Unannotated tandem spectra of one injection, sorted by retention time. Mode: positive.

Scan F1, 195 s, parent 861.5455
       m/z  Intensity
---------------------
   861.543       1000
   577.274        620
   503.239        554
   517.255        194
   577.315        137
   325.030        128
   503.280         64
   232.984         29

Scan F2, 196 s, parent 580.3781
       m/z  Intensity
---------------------
   195.037       1000
   219.176        427
   539.230        348
   116.969        162
   520.344        155
   460.160        129
   520.192        100
   520.267         73
   539.173         65
   386.228         63
   134.982         63
   562.500         47
   520.296         46
   538.238         37

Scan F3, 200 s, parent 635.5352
       m/z  Intensity
---------------------
   635.543       1000
   355.227        690
   633.442         77
    59.060         70
   307.189         53

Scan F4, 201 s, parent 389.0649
       m/z  Intensity
---------------------
   195.036       1000
   116.968        358
   371.055        190
   389.065         52
   134.979         51

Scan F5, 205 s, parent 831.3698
       m/z  Intensity
---------------------
   831.369       1000
   195.036        267
   619.010        203
   637.339        195
   618.018         79
   581.279         47
   813.024         46
   813.066         46
   617.997         29
   637.039         27
   116.967         13
   443.005         12

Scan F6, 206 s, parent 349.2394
       m/z  Intensity
---------------------
   349.244       1000
   307.985        213
   195.043        113
   307.974         71
   308.031         71
   155.116         50
   286.927         46
   265.188         44
   195.032         38

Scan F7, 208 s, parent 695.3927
       m/z  Intensity
---------------------
   695.396       1000
   580.536        371
   580.549        106
   677.151         86
   637.364         83
   579.534         79
    59.066         59
   525.250         50

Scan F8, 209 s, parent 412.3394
       m/z  Intensity
---------------------
   300.250       1000
   217.018        822
   218.020        599
   227.200        363
   293.004        271
   232.985        242
   412.343        200
   352.040         60
   292.025         54
   100.078         51
   371.223         37
   311.029         34

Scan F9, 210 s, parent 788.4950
       m/z  Intensity
---------------------
   788.505       1000
   184.072        259
   496.354         28
    59.061         10
    59.073         10

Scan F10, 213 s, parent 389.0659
       m/z  Intensity
---------------------
   195.036       1000
   116.969        353
   371.054        184
   389.065         67
   134.979         50

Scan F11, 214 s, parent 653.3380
       m/z  Intensity
---------------------
   369.183       1000
   653.336        910
   447.171        370
   181.024        132
   369.211         72
   597.273         41
   181.035         39

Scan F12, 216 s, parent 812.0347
       m/z  Intensity
---------------------
   618.002       1000
   812.030        299
   441.988        186
   575.958         86
   515.904         55
   531.895         40
   371.865         35

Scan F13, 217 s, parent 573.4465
       m/z  Intensity
---------------------
   573.445       1000
   195.035        605
   513.236         88

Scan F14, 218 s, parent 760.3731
       m/z  Intensity
---------------------
   760.373       1000
   704.314        926
   648.252        298
   486.136        112
   219.176        106
   542.208         96
   592.186         75
   592.167         64
   163.111         55
   353.180         50
   704.371         42
   486.156         40
   430.083         34

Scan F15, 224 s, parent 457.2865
       m/z  Intensity
---------------------
   457.281       1000
   401.222        759
   345.161        476
   396.994        217
   323.225        109
   289.092         82
   401.246         57
   397.021         48
   337.241         44
   337.259         44

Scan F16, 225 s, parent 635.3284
       m/z  Intensity
---------------------
   635.323       1000
   579.260        328
   523.195        120
   440.995         87
   467.169         71
   574.925         59
   467.146         54
   219.176         37
   579.281         33
   355.885         26
   163.113         21
   440.971         17
   355.218         16

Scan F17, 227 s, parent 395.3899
       m/z  Intensity
---------------------
   201.044       1000
   395.389        577
   232.986        292
   335.053        253
   195.039        166
   377.401        115
   116.966        114
   359.378        100
   233.985         91
   137.132         85
   294.003         79
    69.073         77
   140.987         74
   111.120         69

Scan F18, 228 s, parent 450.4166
       m/z  Intensity
---------------------
   433.161       1000
   341.062        444
   433.365        300
   392.261        286
   256.162        231
   415.357        196
   195.031        134
   133.085        111

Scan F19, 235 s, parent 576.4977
       m/z  Intensity
---------------------
   576.491       1000
   559.471        598
   279.232        274
   541.463        241
   161.128         66
   558.450         54
   447.344         49
   195.036         48
   523.453         39
   151.148         28
   135.120         20
    69.074         19

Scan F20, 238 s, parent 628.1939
       m/z  Intensity
---------------------
   371.102       1000
   628.185        889
   355.067        790
   445.129        395
   223.062        274
   266.996        242
   281.055        227
   429.093        174
   505.886        116
   297.082        111
   341.025         95
   241.076         80
   593.171         63
   225.050         39

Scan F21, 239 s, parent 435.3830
       m/z  Intensity
---------------------
   195.037       1000
   375.006        817
   116.969        166
   207.162        110

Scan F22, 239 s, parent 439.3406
       m/z  Intensity
---------------------
   439.339       1000
   333.318        616
   351.328        377
   361.311        111
   315.302        104
   109.101         81
   315.316         69
    83.088         53
    81.070         53
   127.073         44
   121.098         43
    85.106         36
   125.092         22

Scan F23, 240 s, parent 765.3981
       m/z  Intensity
---------------------
   748.376       1000
   542.204        338
   378.176        170
   542.219         44

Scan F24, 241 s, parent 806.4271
       m/z  Intensity
---------------------
   806.432       1000
   806.255        125
   806.551        125
   806.463         83
   806.573         42

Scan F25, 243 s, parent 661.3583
       m/z  Intensity
---------------------
   661.358       1000
   195.037        674
   116.965         49

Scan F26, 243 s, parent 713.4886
       m/z  Intensity
---------------------
   653.381       1000
   530.455        200
   472.208        142
   219.171         97

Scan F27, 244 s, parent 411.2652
       m/z  Intensity
---------------------
   217.018       1000
   411.268        441
   355.201        186
   175.016        153
   231.079        117
   287.135         39

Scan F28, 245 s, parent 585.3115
       m/z  Intensity
---------------------
   195.036       1000
   116.970        139
   585.316        125

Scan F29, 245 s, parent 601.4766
       m/z  Intensity
---------------------
   601.476       1000
   584.358        119
   583.298         95
   560.358         47
   321.238         35
   599.560         24
   472.258         21
   195.035         14

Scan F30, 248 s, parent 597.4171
       m/z  Intensity
---------------------
   597.421       1000
   317.175        230
   319.211        140
   403.203         45
   402.193         45
   195.032         31
   319.196         20

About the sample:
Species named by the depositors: Homo sapiens/Rattus norvegicus
Method: QTOF positive mode
Title: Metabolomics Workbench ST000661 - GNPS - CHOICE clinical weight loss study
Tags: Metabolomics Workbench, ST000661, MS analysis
